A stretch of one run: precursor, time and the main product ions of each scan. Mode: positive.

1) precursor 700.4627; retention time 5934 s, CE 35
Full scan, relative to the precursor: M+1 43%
tall, above 30% of base peak: 407.455 / 575.300 / 589.742 / 682.634 / 683.558
medium, 10-30%: 408.466 / 463.327 / 479.433 / 499.541 / 503.413 / 504.557 / 519.400 / 529.570 / 589.086 / 647.545 / 654.965 / 669.479
short, below 10%: 269.296

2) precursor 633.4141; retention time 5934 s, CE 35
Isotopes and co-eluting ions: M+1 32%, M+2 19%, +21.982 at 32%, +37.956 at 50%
tall, above 30% of base peak: 614.769 / 615.565
medium, 10-30%: 315.067 / 329.145 / 451.400 / 575.563 / 589.555
short, below 10%: 335.064 / 387.297 / 392.177 / 456.960 / 461.462 / 466.436 / 472.413 / 473.527 / 475.448 / 569.266 / 616.534

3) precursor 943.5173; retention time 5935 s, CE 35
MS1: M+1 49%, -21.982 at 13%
tall, above 30% of base peak: 455.309 / 511.371 / 779.551 / 780.586
medium, 10-30%: 456.416 / 512.437
short, below 10%: 615.513

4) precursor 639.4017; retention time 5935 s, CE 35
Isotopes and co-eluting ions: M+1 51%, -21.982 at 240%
tall, above 30% of base peak: 563.484 / 581.470 / 582.555 / 621.529
medium, 10-30%: 533.416 / 547.420 / 564.524 / 622.582
short, below 10%: 389.368 / 457.341 / 475.458 / 489.483 / 515.429 / 548.485

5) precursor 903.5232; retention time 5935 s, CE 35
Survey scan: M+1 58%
tall, above 30% of base peak: 471.326 / 472.452 / 575.638 / 576.573
medium, 10-30%: 453.338 / 454.347 / 557.517 / 558.552 / 636.535 / 704.590 / 722.599 / 739.766 / 740.617 / 886.170
short, below 10%: 539.517 / 635.496 / 886.976 / 887.681

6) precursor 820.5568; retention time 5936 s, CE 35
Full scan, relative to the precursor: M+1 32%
tall, above 30% of base peak: 634.898 / 657.586 / 801.896 / 802.977 / 811.866
medium, 10-30%: 397.304 / 505.050 / 511.731 / 517.630 / 521.620 / 539.546 / 595.389 / 635.501 / 640.883 / 651.687 / 694.159 / 699.362 / 763.386

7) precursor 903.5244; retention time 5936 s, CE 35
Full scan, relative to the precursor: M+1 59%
tall, above 30% of base peak: 471.394 / 472.432 / 575.510 / 576.529 / 740.479
medium, 10-30%: 454.429 / 557.536 / 558.618 / 636.453 / 704.571 / 722.569 / 886.672
short, below 10%: 453.545 / 540.484 / 635.414 / 694.408 / 721.708 / 868.648

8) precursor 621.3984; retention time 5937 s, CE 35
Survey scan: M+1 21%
tall, above 30% of base peak: 369.432 / 387.305 / 561.408 / 602.511 / 603.552
medium, 10-30%: 181.197 / 307.238 / 351.356 / 405.300 / 423.321 / 449.350 / 451.242 / 533.410 / 563.576 / 575.553 / 576.919 / 589.432 / 593.584

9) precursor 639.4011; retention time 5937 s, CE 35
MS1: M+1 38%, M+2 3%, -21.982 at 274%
tall, above 30% of base peak: 547.478 / 563.453 / 581.450 / 582.464 / 621.505 / 622.465
medium, 10-30%: 533.431 / 548.595 / 564.488
short, below 10%: 389.395 / 457.325 / 475.444 / 489.430 / 515.407 / 603.577

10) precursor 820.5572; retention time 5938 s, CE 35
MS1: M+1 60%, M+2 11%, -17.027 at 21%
tall, above 30% of base peak: 635.436 / 657.435 / 699.413 / 756.268 / 760.007 / 801.687 / 802.614 / 803.512
medium, 10-30%: 292.068 / 485.377 / 510.547 / 625.782 / 633.586 / 648.116 / 685.597 / 704.326 / 751.586 / 784.376

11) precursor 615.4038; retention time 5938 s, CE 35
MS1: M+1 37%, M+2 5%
tall, above 30% of base peak: 598.427
medium, 10-30%: 430.358 / 558.508 / 599.423
short, below 10%: 262.202 / 285.181 / 378.432 / 429.394 / 580.557

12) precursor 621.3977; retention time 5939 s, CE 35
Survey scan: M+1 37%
tall, above 30% of base peak: 387.339 / 561.352 / 563.567 / 602.503 / 603.450
medium, 10-30%: 295.195 / 353.429 / 363.190 / 369.286 / 405.340 / 533.527 / 562.516 / 565.672 / 584.663 / 593.210
short, below 10%: 423.487 / 536.265 / 587.520

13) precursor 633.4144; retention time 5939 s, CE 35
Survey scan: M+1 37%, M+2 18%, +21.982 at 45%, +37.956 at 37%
tall, above 30% of base peak: 493.477 / 616.522
medium, 10-30%: 615.503
short, below 10%: 536.641 / 541.706 / 545.572 / 573.458 / 575.617

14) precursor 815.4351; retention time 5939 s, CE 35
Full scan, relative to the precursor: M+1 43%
tall, above 30% of base peak: 488.099 / 491.201 / 507.163 / 516.281 / 565.280 / 578.157 / 589.544 / 651.219 / 681.602 / 691.479 / 709.940 / 729.449 / 740.868 / 755.773 / 770.496 / 771.483 / 796.719 / 797.396

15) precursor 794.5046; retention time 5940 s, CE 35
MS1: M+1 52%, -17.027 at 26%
tall, above 30% of base peak: 749.354 / 777.564
medium, 10-30%: 390.962 / 466.988 / 469.122 / 549.734 / 563.898 / 594.399 / 605.452 / 623.472 / 640.468 / 706.685 / 733.604 / 735.199 / 737.432 / 739.512 / 751.623 / 759.874

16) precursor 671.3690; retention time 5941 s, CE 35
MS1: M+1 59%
tall, above 30% of base peak: 565.335 / 613.382
medium, 10-30%: 579.453 / 653.389
short, below 10%: 507.368 / 555.403

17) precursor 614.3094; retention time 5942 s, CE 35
tall, above 30% of base peak: 595.552 / 596.501
medium, 10-30%: 356.266 / 389.451 / 399.464 / 401.190 / 425.489 / 443.395 / 445.198 / 477.434 / 552.962 / 554.274 / 555.357 / 567.421 / 569.770 / 572.472 / 583.396 / 597.445

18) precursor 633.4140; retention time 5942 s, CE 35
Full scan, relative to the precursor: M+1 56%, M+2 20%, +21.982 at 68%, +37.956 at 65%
tall, above 30% of base peak: 493.496 / 615.976 / 616.607
short, below 10%: 282.341 / 572.967 / 575.507 / 587.589

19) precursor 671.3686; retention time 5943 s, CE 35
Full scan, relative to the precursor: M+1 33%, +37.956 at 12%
tall, above 30% of base peak: 613.412
medium, 10-30%: 565.418 / 579.529
short, below 10%: 507.474 / 555.302 / 652.650 / 653.604

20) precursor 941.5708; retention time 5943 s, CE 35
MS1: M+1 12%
tall, above 30% of base peak: 905.424
medium, 10-30%: 887.395
short, below 10%: 741.549 / 922.620

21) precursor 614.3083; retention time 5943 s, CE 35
tall, above 30% of base peak: 555.593 / 595.059 / 595.728
medium, 10-30%: 327.064 / 365.375 / 403.183 / 471.420 / 479.234 / 509.547 / 529.393 / 540.504 / 553.501 / 554.639 / 556.683 / 568.041 / 568.807 / 577.669 / 596.762

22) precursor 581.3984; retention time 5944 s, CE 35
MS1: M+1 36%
tall, above 30% of base peak: 564.513 / 565.492
medium, 10-30%: 396.355 / 414.387 / 415.400 / 491.510 / 524.391 / 540.403 / 546.544
short, below 10%: 221.087 / 361.414 / 413.313 / 440.502 / 482.476 / 490.427 / 506.418 / 523.514 / 567.466

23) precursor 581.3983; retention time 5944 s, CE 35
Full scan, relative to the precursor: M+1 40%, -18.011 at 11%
tall, above 30% of base peak: 413.356 / 563.467
medium, 10-30%: 299.275 / 481.540 / 505.456 / 523.500
short, below 10%: 273.166 / 311.365 / 313.252 / 335.302 / 373.278 / 395.311 / 425.418 / 463.197 / 479.456 / 521.415 / 539.539 / 545.406

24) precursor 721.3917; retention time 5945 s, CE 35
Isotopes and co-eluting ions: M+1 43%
tall, above 30% of base peak: 407.346 / 425.317 / 453.259 / 469.181 / 509.421 / 521.562 / 556.882 / 557.652 / 586.575 / 587.590 / 660.678 / 661.612 / 685.619 / 702.686 / 703.716
medium, 10-30%: 537.220 / 594.645 / 666.095

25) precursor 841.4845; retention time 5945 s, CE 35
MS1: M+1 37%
tall, above 30% of base peak: 527.311 / 677.474 / 794.826 / 796.021 / 805.128 / 822.609 / 823.624
medium, 10-30%: 471.329 / 519.266 / 528.419 / 603.520 / 607.635 / 643.041 / 659.443 / 713.694 / 729.510 / 782.673 / 797.382

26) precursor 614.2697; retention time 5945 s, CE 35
tall, above 30% of base peak: 555.360 / 595.530
medium, 10-30%: 277.276 / 328.905 / 356.283 / 357.144 / 358.311 / 377.333 / 409.191 / 433.250 / 463.495 / 470.445 / 472.683 / 501.538 / 511.715 / 553.733 / 567.448 / 596.438

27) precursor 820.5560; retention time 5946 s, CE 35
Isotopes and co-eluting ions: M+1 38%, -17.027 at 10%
tall, above 30% of base peak: 657.632
medium, 10-30%: 283.085 / 495.540 / 511.487 / 547.615 / 549.302 / 631.388 / 635.316 / 665.345 / 759.836 / 777.480 / 785.664 / 802.759 / 803.613 / 804.535
short, below 10%: 363.318 / 697.337 / 726.519

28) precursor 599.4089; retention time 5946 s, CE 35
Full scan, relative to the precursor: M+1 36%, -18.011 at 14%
tall, above 30% of base peak: 377.304 / 431.327 / 581.458 / 582.443 / 583.361
medium, 10-30%: 209.208 / 233.240 / 247.202 / 365.407 / 383.360 / 413.288 / 417.292 / 459.381 / 499.449 / 541.416 / 542.387 / 557.504 / 563.434

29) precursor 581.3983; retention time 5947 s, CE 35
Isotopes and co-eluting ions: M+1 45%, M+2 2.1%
tall, above 30% of base peak: 563.443
medium, 10-30%: 395.374 / 413.476 / 505.400 / 523.417 / 539.466
short, below 10%: 221.173 / 247.285 / 273.230 / 299.210 / 311.314 / 313.313 / 317.350 / 335.249 / 383.384 / 481.562 / 521.524 / 545.464

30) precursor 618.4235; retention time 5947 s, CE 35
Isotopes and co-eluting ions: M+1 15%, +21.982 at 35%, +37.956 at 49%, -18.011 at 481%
tall, above 30% of base peak: 599.464 / 600.423
medium, 10-30%: 559.493
short, below 10%: 311.344 / 346.228 / 373.389 / 375.371 / 389.457 / 391.379 / 431.439 / 505.664 / 525.544 / 541.548 / 543.780 / 558.689 / 571.850 / 581.535 / 601.633

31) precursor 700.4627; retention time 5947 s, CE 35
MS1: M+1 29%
tall, above 30% of base peak: 290.156 / 333.332 / 355.210 / 374.774 / 413.198 / 431.707 / 513.861 / 519.486 / 527.548 / 565.553 / 573.563 / 612.742 / 639.774 / 653.527 / 657.349 / 664.452 / 681.786 / 682.680

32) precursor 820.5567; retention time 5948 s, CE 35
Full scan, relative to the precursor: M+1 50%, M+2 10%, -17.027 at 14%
tall, above 30% of base peak: 657.583 / 803.284
medium, 10-30%: 495.507 / 549.422 / 658.769 / 775.667
short, below 10%: 306.017 / 480.368 / 533.573 / 635.059 / 635.716 / 645.420 / 733.742 / 737.830 / 761.754 / 762.443 / 789.735 / 804.061

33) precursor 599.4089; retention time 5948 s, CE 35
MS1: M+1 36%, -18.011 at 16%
tall, above 30% of base peak: 377.305 / 431.401 / 581.490 / 582.608
medium, 10-30%: 209.196 / 233.201 / 365.417 / 375.392 / 391.392 / 413.414 / 417.290 / 459.325 / 541.454 / 557.399 / 563.460 / 583.528
short, below 10%: 247.189 / 355.305

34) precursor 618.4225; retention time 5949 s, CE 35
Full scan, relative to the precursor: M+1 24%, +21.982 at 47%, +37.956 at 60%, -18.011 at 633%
tall, above 30% of base peak: 599.447
medium, 10-30%: 559.524 / 600.496
short, below 10%: 331.340 / 379.293 / 430.226 / 447.312 / 449.204 / 505.556 / 515.417 / 517.506 / 525.513 / 541.576 / 543.359 / 558.641 / 560.499 / 563.454 / 582.546

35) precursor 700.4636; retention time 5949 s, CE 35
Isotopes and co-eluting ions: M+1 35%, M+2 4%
tall, above 30% of base peak: 333.254 / 528.395 / 622.721 / 654.351 / 681.739 / 682.584 / 692.278
medium, 10-30%: 221.217 / 345.290 / 387.477 / 388.305 / 415.060 / 477.484 / 515.616 / 527.683 / 564.530 / 663.861 / 668.394

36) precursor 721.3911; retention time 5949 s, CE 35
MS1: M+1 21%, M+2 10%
tall, above 30% of base peak: 509.319 / 702.487 / 703.566
medium, 10-30%: 227.264 / 325.388 / 391.263 / 425.106 / 456.362 / 469.332 / 549.403 / 593.466 / 617.752 / 620.485 / 647.491 / 661.621 / 663.465 / 675.841 / 693.656

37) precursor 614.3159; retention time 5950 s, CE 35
tall, above 30% of base peak: 247.122 / 445.395 / 463.252 / 553.538 / 555.360 / 567.638 / 582.901 / 595.432 / 596.588
medium, 10-30%: 276.883 / 307.210 / 327.326 / 353.376 / 358.139 / 519.528 / 521.065 / 554.486 / 566.869

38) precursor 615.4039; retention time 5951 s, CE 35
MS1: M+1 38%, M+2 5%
tall, above 30% of base peak: 597.487 / 598.579
medium, 10-30%: 429.322 / 557.396
short, below 10%: 221.081 / 247.270 / 261.267 / 285.203 / 299.330 / 311.325 / 363.354 / 364.343 / 377.330 / 389.359 / 430.454 / 447.333 / 539.464 / 558.569

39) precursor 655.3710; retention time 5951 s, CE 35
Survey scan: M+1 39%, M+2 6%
tall, above 30% of base peak: 597.440
medium, 10-30%: 549.462 / 563.395
short, below 10%: 491.397 / 505.256 / 539.461 / 637.445

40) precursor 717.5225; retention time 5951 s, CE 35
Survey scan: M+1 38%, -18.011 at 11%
tall, above 30% of base peak: 545.423 / 671.661 / 698.940 / 699.647
medium, 10-30%: 421.328 / 439.233 / 477.711 / 491.497 / 505.387 / 523.339 / 525.528 / 559.528 / 583.417 / 591.676 / 605.623 / 617.513 / 657.458 / 700.268

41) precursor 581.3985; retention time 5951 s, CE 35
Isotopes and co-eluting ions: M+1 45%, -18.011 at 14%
tall, above 30% of base peak: 564.508 / 565.500
medium, 10-30%: 300.226 / 365.414 / 414.442 / 482.398 / 491.656 / 523.897 / 524.520 / 525.580 / 539.553 / 540.442 / 551.389
short, below 10%: 233.196 / 287.234 / 312.285 / 355.234 / 396.398

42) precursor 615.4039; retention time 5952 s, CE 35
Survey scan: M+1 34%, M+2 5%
tall, above 30% of base peak: 597.419
medium, 10-30%: 429.453 / 557.533
short, below 10%: 261.178 / 285.224 / 299.281 / 377.320 / 389.366 / 539.329 / 579.450

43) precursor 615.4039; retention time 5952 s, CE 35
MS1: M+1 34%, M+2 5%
tall, above 30% of base peak: 597.444 / 598.531
medium, 10-30%: 429.351 / 557.449
short, below 10%: 221.154 / 247.264 / 261.282 / 273.171 / 285.170 / 287.193 / 363.211 / 377.334 / 389.331 / 447.209 / 523.351 / 539.484 / 558.568 / 579.462

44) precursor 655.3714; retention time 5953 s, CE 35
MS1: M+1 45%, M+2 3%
tall, above 30% of base peak: 597.427
medium, 10-30%: 491.369 / 539.397 / 549.472 / 563.410 / 637.562
short, below 10%: 505.487 / 636.676

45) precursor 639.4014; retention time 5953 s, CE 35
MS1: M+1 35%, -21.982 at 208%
tall, above 30% of base peak: 563.433 / 581.525 / 621.441
medium, 10-30%: 533.470 / 547.459
short, below 10%: 457.443 / 475.442 / 489.396 / 515.434 / 603.416

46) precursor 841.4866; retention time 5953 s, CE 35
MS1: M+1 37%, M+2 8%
tall, above 30% of base peak: 471.258 / 526.697 / 527.452 / 563.468 / 669.651 / 677.398 / 753.706 / 769.752 / 822.732 / 823.556
medium, 10-30%: 499.712 / 546.477 / 603.596 / 657.461 / 714.786 / 794.808 / 800.000 / 804.782

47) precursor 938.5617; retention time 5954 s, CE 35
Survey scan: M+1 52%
tall, above 30% of base peak: 903.516 / 919.941
medium, 10-30%: 739.380 / 849.576 / 885.450 / 902.671 / 921.138
short, below 10%: 417.497 / 577.359 / 591.531 / 613.558 / 638.724 / 682.574 / 738.512 / 785.628 / 791.642 / 837.557 / 877.764

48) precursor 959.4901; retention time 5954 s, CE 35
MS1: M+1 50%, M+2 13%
tall, above 30% of base peak: 795.520
medium, 10-30%: 471.317 / 527.267 / 940.814

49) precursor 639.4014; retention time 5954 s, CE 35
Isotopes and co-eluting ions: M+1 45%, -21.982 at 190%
tall, above 30% of base peak: 563.512 / 581.513 / 621.455
medium, 10-30%: 533.517 / 547.522
short, below 10%: 389.359 / 406.887 / 457.386 / 475.412 / 489.469 / 515.406 / 603.515

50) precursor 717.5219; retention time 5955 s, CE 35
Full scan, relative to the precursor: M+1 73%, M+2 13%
tall, above 30% of base peak: 345.369 / 586.420 / 617.630 / 698.767 / 699.520
medium, 10-30%: 261.227 / 335.307 / 379.257 / 393.123 / 450.834 / 515.480 / 517.446 / 547.475 / 579.582 / 597.772 / 661.738 / 670.888 / 671.555

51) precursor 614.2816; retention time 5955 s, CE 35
tall, above 30% of base peak: 463.385 / 595.510 / 596.598
medium, 10-30%: 349.258 / 357.282 / 358.160 / 521.083 / 555.565 / 567.455 / 577.495 / 585.738
short, below 10%: 211.061 / 315.771 / 388.888 / 445.393 / 485.221 / 513.436 / 568.871

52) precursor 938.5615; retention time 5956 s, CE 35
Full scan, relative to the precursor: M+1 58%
tall, above 30% of base peak: 903.613 / 919.455
medium, 10-30%: 417.084 / 697.308 / 842.488 / 893.341 / 902.929 / 920.550
short, below 10%: 431.026 / 431.940 / 463.770 / 515.199 / 536.602 / 618.237 / 721.387 / 826.204 / 894.738 / 899.336

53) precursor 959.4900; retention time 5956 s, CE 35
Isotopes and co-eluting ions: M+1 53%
tall, above 30% of base peak: 795.550
medium, 10-30%: 527.311
short, below 10%: 471.155 / 941.764

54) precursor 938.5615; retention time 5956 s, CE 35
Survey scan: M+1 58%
tall, above 30% of base peak: 903.354
short, below 10%: 739.477 / 885.335

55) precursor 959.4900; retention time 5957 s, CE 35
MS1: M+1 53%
tall, above 30% of base peak: 795.520 / 796.622
medium, 10-30%: 471.344 / 527.273
short, below 10%: 472.288

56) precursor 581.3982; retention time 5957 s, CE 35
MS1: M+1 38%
tall, above 30% of base peak: 413.274 / 563.436 / 564.460
medium, 10-30%: 395.431 / 414.431 / 481.494 / 505.508 / 523.520 / 524.423
short, below 10%: 221.048 / 273.138 / 299.241 / 311.237 / 335.130 / 441.458 / 479.500 / 521.620 / 539.482

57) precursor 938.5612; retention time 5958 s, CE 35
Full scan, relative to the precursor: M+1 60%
tall, above 30% of base peak: 903.367
short, below 10%: 739.378 / 885.664

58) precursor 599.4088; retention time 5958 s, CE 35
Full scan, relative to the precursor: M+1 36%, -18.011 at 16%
tall, above 30% of base peak: 582.538 / 583.425
medium, 10-30%: 377.451 / 378.354 / 414.313 / 418.371 / 431.413 / 432.331 / 460.464 / 542.455 / 564.518
short, below 10%: 207.189 / 209.166 / 301.348 / 366.348 / 500.367 / 558.586 / 584.444

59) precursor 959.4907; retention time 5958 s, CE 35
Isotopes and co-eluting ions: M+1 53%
tall, above 30% of base peak: 795.487 / 796.552
medium, 10-30%: 471.352 / 527.341
short, below 10%: 528.177 / 913.792 / 941.556

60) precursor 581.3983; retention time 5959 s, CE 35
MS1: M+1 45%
tall, above 30% of base peak: 413.283 / 563.483 / 564.472
medium, 10-30%: 247.292 / 299.289 / 311.248 / 395.355 / 414.355 / 481.492 / 523.310 / 539.392
short, below 10%: 269.277 / 273.265 / 275.169 / 325.349 / 463.531 / 505.416 / 524.474

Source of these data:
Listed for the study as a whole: Petroselinum crispum, blank sample
MS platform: LTQ-FT (Thermo Fisher Scientific)
Sample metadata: organism: Petroselinum crispum; tissue: shoot; cultivar: Paramount; treatment: cultivation shelf grown
Project: LC-MS analysis of parsley
Accession: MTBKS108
